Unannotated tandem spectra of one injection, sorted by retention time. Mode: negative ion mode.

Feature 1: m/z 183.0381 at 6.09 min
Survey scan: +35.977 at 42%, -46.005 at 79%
59.014 [66.7%]
79.960 [100.0%]
80.958 [28.6%]
85.031 [28.6%]
94.986 [28.6%]
95.975 [100.0%]
100.970 [33.3%]
103.050 [66.7%]
107.971 [28.6%]
109.018 [28.6%]
121.995 [28.6%]
123.005 [33.3%]
140.036 [28.6%]

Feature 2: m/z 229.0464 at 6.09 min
41.999 [66.7%]
57.035 [33.3%]
59.013 [28.6%]
60.990 [28.6%]
72.050 [28.6%]
73.031 [28.6%]
78.957 [28.6%]
83.045 [33.3%]
93.070 [28.6%]
98.023 [66.7%]
100.040 [28.6%]
102.054 [100.0%]
109.015 [28.6%]
113.024 [28.6%]
122.967 [33.3%]
124.017 [28.6%]
126.025 [28.6%]
126.904 [28.6%]
148.993 [28.6%]
151.111 [28.6%]
167.032 [33.3%]
167.145 [28.6%]
185.128 [28.6%]
193.134 [28.6%]
211.138 [33.3%]

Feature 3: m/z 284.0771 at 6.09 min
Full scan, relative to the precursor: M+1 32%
69.010 [42.8%]
74.024 [42.8%]
83.048 [42.8%]
86.024 [42.8%]
87.047 [42.8%]
89.021 [42.8%]
93.045 [42.8%]
96.041 [42.8%]
98.033 [42.8%]
100.008 [50.0%]
104.043 [42.8%]
110.037 [42.8%]
111.031 [42.8%]
113.066 [42.8%]
122.974 [42.8%]
124.007 [100.0%]
128.035 [42.8%]
136.004 [50.0%]
138.017 [42.8%]
139.026 [42.8%]
144.026 [42.8%]
152.041 [42.8%]
153.034 [50.0%]
154.048 [42.8%]
155.000 [42.8%]
158.034 [42.8%]
164.067 [42.8%]
165.044 [42.8%]
166.010 [50.0%]
181.051 [42.8%]
182.011 [42.8%]
190.026 [42.8%]
194.008 [42.8%]
196.035 [42.8%]
198.038 [42.8%]
204.005 [42.8%]

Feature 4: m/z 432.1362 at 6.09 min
43.022 [2.1%]
45.997 [4.3%]
61.989 [100.0%]
85.031 [2.1%]
87.007 [8.6%]
100.041 [2.1%]
103.038 [2.1%]
113.032 [2.1%]
115.000 [2.1%]
124.007 [2.1%]
157.015 [2.1%]
166.019 [6.4%]
168.066 [2.1%]
173.093 [2.1%]
174.096 [4.3%]
175.021 [4.3%]
212.096 [6.4%]
257.149 [2.1%]
258.141 [4.3%]
334.222 [2.1%]
352.253 [2.1%]
370.257 [2.1%]
387.145 [2.1%]

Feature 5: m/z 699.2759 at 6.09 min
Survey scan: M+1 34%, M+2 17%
61.991 [100.0%]
73.030 [42.9%]
124.007 [42.9%]
126.022 [42.9%]
138.039 [42.9%]
187.062 [42.9%]
194.083 [42.9%]
215.107 [42.9%]
231.106 [42.9%]
272.084 [42.9%]
307.125 [42.9%]
327.121 [42.9%]
342.057 [42.9%]
343.126 [42.9%]
344.116 [42.9%]
357.247 [42.9%]
360.135 [42.9%]
370.235 [42.9%]
380.028 [42.9%]
382.031 [50.0%]
393.032 [42.9%]
429.159 [50.0%]
442.132 [50.0%]
450.987 [42.9%]
451.157 [42.9%]
458.022 [42.9%]
473.223 [42.9%]
519.058 [42.9%]
536.150 [42.9%]
562.084 [42.9%]
565.986 [42.9%]
575.227 [50.0%]
583.385 [42.9%]
603.221 [42.9%]
611.022 [42.9%]
619.272 [100.0%]

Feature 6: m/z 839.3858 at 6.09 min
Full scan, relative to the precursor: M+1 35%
41.004 [28.6%]
88.004 [28.6%]
173.096 [28.6%]
185.015 [28.6%]
186.079 [28.6%]
234.063 [28.6%]
305.124 [33.3%]
338.969 [28.6%]
346.069 [28.6%]
365.156 [28.6%]
377.149 [100.0%]
383.160 [33.3%]
392.080 [28.6%]
422.073 [28.6%]
430.132 [28.6%]
436.209 [28.6%]
450.077 [28.6%]
475.169 [28.6%]
483.003 [28.6%]
587.217 [66.7%]
616.970 [28.6%]
629.159 [28.6%]
632.923 [28.6%]
636.268 [28.6%]
639.277 [28.6%]
661.280 [28.6%]
665.373 [28.6%]
674.098 [28.6%]
680.308 [28.6%]
710.681 [28.6%]
716.000 [28.6%]
719.056 [28.6%]
719.222 [28.6%]
749.265 [33.3%]
767.329 [66.7%]
779.146 [33.3%]

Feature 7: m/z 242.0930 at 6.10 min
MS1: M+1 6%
78.958 [100.0%]
152.998 [4.8%]
168.044 [13.5%]

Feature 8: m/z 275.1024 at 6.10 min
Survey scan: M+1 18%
41.998 [28.6%]
58.029 [33.3%]
59.016 [33.3%]
71.016 [100.0%]
73.001 [33.3%]
78.957 [33.3%]
87.058 [66.7%]
88.044 [33.3%]
92.998 [28.6%]
94.031 [28.6%]
95.861 [28.6%]
98.021 [33.3%]
99.011 [28.6%]
101.025 [28.6%]
102.029 [28.6%]
103.001 [28.6%]
108.047 [28.6%]
111.058 [33.3%]
112.009 [33.3%]
115.002 [66.7%]
118.993 [28.6%]
123.056 [28.6%]
125.074 [28.6%]
129.067 [100.0%]
130.086 [33.3%]
132.030 [66.7%]
138.057 [28.6%]
142.033 [28.6%]
143.065 [28.6%]
144.957 [28.6%]
145.096 [28.6%]
159.080 [28.6%]
160.959 [28.6%]
195.047 [33.3%]
195.155 [33.3%]
233.151 [33.3%]

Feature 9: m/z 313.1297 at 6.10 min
59.012 [100.0%]
71.014 [42.8%]
72.989 [42.8%]
74.993 [50.0%]
83.048 [100.0%]
87.007 [42.8%]
89.025 [100.0%]
91.028 [50.0%]
96.019 [42.8%]
99.025 [42.8%]
100.082 [42.8%]
101.023 [42.8%]
111.037 [42.8%]
112.076 [42.8%]
113.035 [42.8%]
115.047 [42.8%]
116.076 [50.0%]
119.035 [100.0%]
124.014 [50.0%]
126.053 [42.8%]
138.022 [42.8%]
138.977 [42.8%]
140.057 [42.8%]
145.057 [50.0%]
151.019 [50.0%]
155.084 [42.8%]
157.013 [42.8%]
158.048 [42.8%]
171.014 [42.8%]
236.039 [42.8%]
251.165 [42.8%]
252.110 [42.8%]
253.214 [42.8%]
269.084 [50.0%]
269.229 [42.8%]
295.164 [50.0%]

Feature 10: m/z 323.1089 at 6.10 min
55.019 [50.0%]
59.016 [50.0%]
71.019 [42.8%]
72.993 [42.8%]
74.001 [42.8%]
83.012 [50.0%]
84.046 [42.8%]
87.009 [42.8%]
95.052 [42.8%]
97.025 [42.8%]
104.037 [42.8%]
104.977 [42.8%]
113.027 [42.8%]
116.071 [42.8%]
120.014 [100.0%]
122.079 [42.8%]
124.009 [42.8%]
125.017 [42.8%]
127.048 [42.8%]
133.885 [42.8%]
138.036 [42.8%]
142.053 [50.0%]
143.018 [42.8%]
145.057 [42.8%]
146.040 [42.8%]
151.043 [42.8%]
155.064 [100.0%]
159.050 [42.8%]
162.063 [42.8%]
163.147 [42.8%]
177.072 [42.8%]
179.054 [42.8%]
184.952 [42.8%]
187.108 [42.8%]
205.062 [42.8%]
211.117 [42.8%]

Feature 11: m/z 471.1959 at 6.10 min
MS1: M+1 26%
75.009 [100.0%]
78.959 [28.6%]
97.030 [28.6%]
100.038 [66.6%]
100.988 [28.6%]
126.019 [28.6%]
131.021 [28.6%]
133.012 [28.6%]
145.047 [28.6%]
157.052 [28.6%]
161.054 [28.6%]
162.077 [28.6%]
171.058 [28.6%]
182.020 [28.6%]
184.000 [28.6%]
189.063 [28.6%]
190.067 [33.3%]
200.034 [28.6%]
207.043 [28.6%]
260.069 [33.3%]
290.118 [28.6%]
308.955 [28.6%]
323.102 [28.6%]
324.058 [28.6%]
351.238 [33.3%]
355.065 [28.6%]
357.125 [28.6%]
364.093 [28.6%]
365.209 [28.6%]
381.023 [28.6%]
389.242 [28.6%]
396.103 [28.6%]
403.462 [28.6%]
411.117 [28.6%]
411.288 [33.3%]
423.272 [28.6%]

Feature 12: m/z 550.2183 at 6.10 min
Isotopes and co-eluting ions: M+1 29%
61.989 [40.0%]
83.022 [20.0%]
87.005 [17.1%]
89.026 [60.0%]
115.040 [17.1%]
126.058 [20.0%]
142.047 [80.0%]
143.035 [17.1%]
147.024 [17.1%]
150.043 [17.1%]
153.001 [17.1%]
154.056 [20.0%]
155.031 [17.1%]
156.041 [20.0%]
157.018 [17.1%]
159.078 [17.1%]
174.050 [17.1%]
202.069 [20.0%]
208.084 [100.0%]
292.106 [17.1%]
293.183 [20.0%]
339.173 [17.1%]
341.018 [17.1%]
341.224 [17.1%]
363.163 [17.1%]
372.168 [20.0%]
378.088 [17.1%]
404.160 [17.1%]
417.136 [17.1%]
418.101 [17.1%]
444.182 [17.1%]
447.134 [17.1%]
449.124 [20.0%]
456.198 [17.1%]
471.162 [20.0%]
490.186 [20.0%]

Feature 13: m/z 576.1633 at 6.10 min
61.990 [10.4%]
79.960 [7.0%]
85.029 [7.0%]
87.009 [3.5%]
115.003 [10.4%]
122.980 [7.0%]
124.011 [100.0%]
171.006 [37.5%]
172.020 [3.5%]
175.025 [10.4%]
179.035 [3.5%]
183.029 [3.5%]
193.029 [3.5%]
197.017 [3.5%]
198.024 [3.5%]
208.078 [3.5%]
216.085 [3.5%]
273.035 [10.4%]
274.987 [3.0%]
290.123 [3.0%]
301.087 [3.0%]
318.100 [3.0%]
319.025 [10.4%]
320.334 [3.0%]
325.083 [3.0%]
335.171 [3.0%]
345.155 [3.0%]
356.125 [3.0%]
357.117 [3.0%]
359.216 [3.0%]
389.100 [3.0%]
412.149 [3.0%]
413.997 [3.0%]
429.104 [10.4%]
433.955 [3.5%]
550.233 [7.0%]

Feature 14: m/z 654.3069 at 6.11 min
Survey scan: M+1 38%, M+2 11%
87.016 [2.4%]
110.973 [2.0%]
114.996 [2.0%]
122.977 [2.4%]
124.012 [2.4%]
126.060 [2.0%]
130.049 [4.7%]
136.047 [2.4%]
144.065 [2.0%]
145.045 [2.0%]
202.111 [2.4%]
204.089 [29.1%]
218.775 [2.4%]
276.102 [2.4%]
353.071 [2.4%]
375.982 [2.4%]
377.154 [100.0%]
377.881 [2.4%]
386.016 [2.4%]
408.960 [2.4%]
427.184 [2.0%]
439.288 [2.0%]
446.825 [4.7%]
447.173 [20.9%]
449.410 [2.0%]
450.081 [2.0%]
453.698 [2.0%]
456.330 [2.0%]
457.189 [2.0%]
466.309 [2.0%]
473.046 [2.0%]
474.211 [2.0%]
504.230 [2.4%]
566.243 [2.4%]
636.265 [9.4%]
652.244 [2.4%]

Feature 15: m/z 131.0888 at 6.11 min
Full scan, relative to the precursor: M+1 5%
41.999 [100.0%]
71.017 [85.7%]
85.064 [85.7%]

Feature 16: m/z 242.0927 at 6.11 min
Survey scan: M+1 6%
78.958 [100.0%]
96.969 [2.2%]
152.994 [5.5%]
168.044 [21.8%]
171.010 [3.3%]

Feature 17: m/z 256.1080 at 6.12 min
61.991 [3.9%]
72.996 [3.3%]
78.959 [100.0%]
80.970 [3.3%]
89.022 [3.3%]
95.025 [3.3%]
95.958 [3.3%]
96.959 [7.8%]
99.040 [3.3%]
101.004 [3.3%]
106.979 [3.3%]
114.011 [3.3%]
117.045 [3.3%]
120.009 [3.3%]
124.009 [3.9%]
129.110 [3.3%]
130.086 [3.9%]
150.026 [3.3%]
152.998 [15.6%]
154.004 [3.3%]
166.021 [3.9%]
168.046 [3.9%]
171.008 [11.7%]
176.034 [3.3%]
182.057 [39.6%]
188.792 [3.3%]
188.929 [3.3%]
192.034 [3.3%]
193.084 [3.3%]
194.008 [3.3%]
197.119 [3.3%]
220.147 [3.9%]
228.941 [3.3%]
236.054 [3.3%]

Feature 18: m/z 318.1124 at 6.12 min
59.014 [3.1%]
60.995 [25.7%]
78.958 [75.3%]
96.970 [10.1%]
122.983 [7.8%]
125.002 [39.6%]
151.014 [2.3%]
152.994 [36.0%]
167.011 [5.1%]
168.044 [7.4%]
171.006 [100.0%]
181.026 [13.5%]
182.057 [16.3%]
197.025 [32.3%]
226.049 [15.0%]
242.082 [9.3%]
244.087 [2.8%]
256.095 [4.2%]

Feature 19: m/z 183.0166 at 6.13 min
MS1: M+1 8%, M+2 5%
59.015 [17.9%]
64.972 [7.7%]
69.035 [7.7%]
72.014 [7.7%]
73.002 [7.7%]
74.030 [9.0%]
79.958 [26.9%]
80.961 [9.0%]
93.051 [7.7%]
94.963 [9.0%]
95.976 [100.0%]
96.963 [7.7%]
100.970 [7.7%]
103.053 [65.6%]
106.991 [7.7%]
120.998 [7.7%]
121.991 [7.7%]
123.011 [7.7%]
141.022 [7.7%]

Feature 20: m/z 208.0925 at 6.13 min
43.021 [42.8%]
44.999 [42.8%]
58.032 [42.8%]
59.015 [100.0%]
59.931 [42.8%]
60.043 [50.0%]
72.994 [50.0%]
74.024 [42.8%]
80.970 [42.8%]
83.016 [42.8%]
85.026 [42.8%]
87.045 [42.8%]
90.022 [42.8%]
93.036 [42.8%]
94.044 [42.8%]
95.969 [50.0%]
96.994 [42.8%]
103.049 [42.8%]
109.009 [42.8%]
120.044 [42.8%]
121.030 [42.8%]
131.039 [42.8%]
134.077 [42.8%]
135.052 [42.8%]
137.027 [42.8%]
148.079 [42.8%]
176.077 [42.8%]

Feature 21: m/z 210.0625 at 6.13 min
52.020 [85.7%]
78.964 [85.7%]
86.024 [85.7%]
91.044 [85.7%]
111.997 [100.0%]
120.092 [85.7%]
122.059 [85.7%]
138.972 [85.7%]
164.029 [85.7%]
193.007 [85.7%]

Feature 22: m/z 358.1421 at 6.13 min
53.041 [42.8%]
59.016 [50.0%]
61.987 [42.8%]
63.994 [42.8%]
78.033 [42.8%]
79.959 [42.8%]
82.061 [42.8%]
98.026 [42.8%]
100.013 [42.8%]
101.059 [50.0%]
108.043 [42.8%]
124.037 [100.0%]
125.033 [42.8%]
127.045 [42.8%]
128.035 [50.0%]
166.055 [42.8%]
167.043 [42.8%]
168.046 [42.8%]
192.972 [42.8%]
210.960 [42.8%]
226.068 [42.8%]
228.171 [42.8%]
237.109 [42.8%]
241.156 [42.8%]
244.043 [42.8%]
257.079 [100.0%]
268.075 [42.8%]
276.067 [42.8%]
278.063 [42.8%]
279.238 [42.8%]
281.160 [42.8%]
282.327 [42.8%]
298.081 [42.8%]
298.280 [42.8%]
323.178 [42.8%]
340.080 [42.8%]

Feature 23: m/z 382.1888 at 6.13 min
42.998 [85.7%]
55.017 [85.7%]
59.013 [85.7%]
71.016 [100.0%]
72.996 [85.7%]
79.958 [100.0%]
85.028 [85.7%]
88.036 [85.7%]
89.024 [85.7%]
96.963 [85.7%]
100.036 [100.0%]
113.035 [85.7%]
114.056 [100.0%]
116.034 [85.7%]
119.036 [100.0%]
122.019 [85.7%]
124.004 [100.0%]
126.058 [85.7%]
132.030 [85.7%]
143.035 [85.7%]
144.032 [85.7%]
153.064 [85.7%]
154.048 [100.0%]
159.025 [85.7%]
170.096 [85.7%]
171.120 [85.7%]
184.108 [85.7%]
192.974 [85.7%]
196.053 [85.7%]
200.070 [85.7%]
202.037 [100.0%]
209.090 [85.7%]
221.066 [85.7%]
227.099 [85.7%]
297.913 [100.0%]
338.165 [100.0%]

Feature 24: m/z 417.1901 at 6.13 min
44.997 [42.8%]
59.016 [50.0%]
61.994 [50.0%]
71.018 [42.8%]
72.991 [42.8%]
75.007 [100.0%]
82.032 [42.8%]
87.009 [100.0%]
98.061 [50.0%]
103.038 [42.8%]
126.053 [50.0%]
155.031 [50.0%]
157.059 [50.0%]
169.088 [50.0%]
170.043 [50.0%]
171.001 [50.0%]
180.080 [50.0%]
202.073 [50.0%]
221.072 [42.8%]
223.156 [42.8%]
228.133 [42.8%]
246.799 [42.8%]
247.106 [42.8%]
254.990 [42.8%]
270.014 [42.8%]
272.126 [42.8%]
274.987 [50.0%]
283.100 [42.8%]
299.067 [42.8%]
301.138 [42.8%]
321.059 [42.8%]
325.189 [42.8%]
329.055 [42.8%]
330.937 [42.8%]
355.118 [50.0%]
357.099 [50.0%]

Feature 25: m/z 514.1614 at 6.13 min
61.988 [100.0%]
452.337 [5.5%]

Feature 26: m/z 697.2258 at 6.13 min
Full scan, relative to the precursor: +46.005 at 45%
195.035 [50.0%]
219.978 [42.9%]
237.081 [42.9%]
262.106 [42.9%]
270.173 [42.9%]
284.120 [42.9%]
294.988 [42.9%]
300.125 [50.0%]
312.145 [42.9%]
325.192 [50.0%]
354.083 [50.0%]
355.150 [100.0%]
428.065 [42.9%]
433.168 [42.9%]
440.110 [42.9%]
440.213 [42.9%]
452.251 [42.9%]
457.006 [42.9%]
468.344 [42.9%]
472.954 [42.9%]
487.961 [42.9%]
488.237 [42.9%]
490.211 [42.9%]
495.180 [42.9%]
508.737 [42.9%]
529.167 [42.9%]
542.053 [42.9%]
552.236 [42.9%]
572.191 [42.9%]
577.198 [42.9%]
581.002 [42.9%]
591.106 [42.9%]
592.258 [42.9%]
593.230 [42.9%]
609.238 [50.0%]
679.257 [50.0%]

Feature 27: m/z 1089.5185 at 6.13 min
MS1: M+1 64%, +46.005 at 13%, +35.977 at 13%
340.207 [21.4%]
429.098 [21.4%]
560.313 [21.4%]
597.258 [21.4%]
601.094 [21.4%]
697.181 [25.0%]
697.366 [50.0%]
697.726 [21.4%]
773.266 [21.4%]
832.171 [25.0%]
832.361 [100.0%]
832.613 [21.4%]
908.210 [21.4%]
909.172 [21.4%]
921.890 [21.4%]
929.804 [21.4%]
947.426 [21.4%]
975.145 [21.4%]
985.110 [21.4%]
985.441 [21.4%]
1009.831 [21.4%]
1029.193 [21.4%]
1045.319 [21.4%]
1045.528 [21.4%]
1059.438 [21.4%]

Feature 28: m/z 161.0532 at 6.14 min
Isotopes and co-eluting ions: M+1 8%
59.018 [42.8%]
60.995 [100.0%]
71.023 [42.8%]
73.031 [50.0%]
83.013 [42.8%]
87.012 [50.0%]
93.975 [42.8%]
101.067 [100.0%]

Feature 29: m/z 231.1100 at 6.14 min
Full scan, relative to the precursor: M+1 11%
42.000 [5.8%]
60.043 [5.8%]
61.990 [13.5%]
68.048 [5.8%]
71.011 [6.8%]
71.967 [5.8%]
82.034 [5.8%]
88.043 [13.5%]
100.934 [5.8%]
102.050 [5.8%]
113.036 [5.8%]
114.838 [5.8%]
115.086 [100.0%]
116.068 [20.3%]
116.924 [5.8%]
125.094 [5.8%]
129.040 [5.8%]
132.048 [5.8%]
133.065 [5.8%]
141.002 [5.8%]
143.114 [5.8%]
159.101 [5.8%]
168.069 [5.8%]
171.133 [6.8%]
187.110 [13.5%]
213.142 [5.8%]

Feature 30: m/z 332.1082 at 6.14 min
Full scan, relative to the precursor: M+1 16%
59.017 [2.5%]
61.987 [5.8%]
69.047 [2.5%]
72.008 [5.8%]
86.022 [2.5%]
87.010 [2.5%]
97.991 [2.9%]
103.033 [2.5%]
105.991 [2.5%]
113.023 [2.9%]
120.060 [2.5%]
122.079 [2.9%]
124.009 [5.8%]
126.028 [2.9%]
127.090 [2.5%]
128.028 [2.5%]
129.050 [8.7%]
130.085 [2.5%]
139.035 [2.5%]
141.037 [2.5%]
141.990 [2.5%]
143.114 [2.5%]
145.098 [2.5%]
155.061 [2.9%]
156.067 [14.6%]
158.045 [2.5%]
166.064 [8.7%]
167.082 [2.5%]
172.111 [2.9%]
173.098 [2.5%]
178.066 [2.5%]
180.103 [2.5%]
182.019 [2.9%]
183.074 [2.5%]
200.046 [100.0%]
332.106 [5.8%]

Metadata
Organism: Haliotis discus hannai
MS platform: ABI Sciex 5600 TripleTOF
Sample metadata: acclimation: 30 °C for 62 days; material: hepatopancreas; treatment: 31 °C acute heat for 3 hours; method: negative ion mode, HILIC; heat exposure: group H exposure to 31°C for 3hours; chromatography: HILIC; Acquity UPLC BEH Amide (100 x 2.1mm, 1.7µm)
Data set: Metabolomics Adaptation of Juvenile Pacific Abalone Haliotis discus hannai to Heat Stress
Accession: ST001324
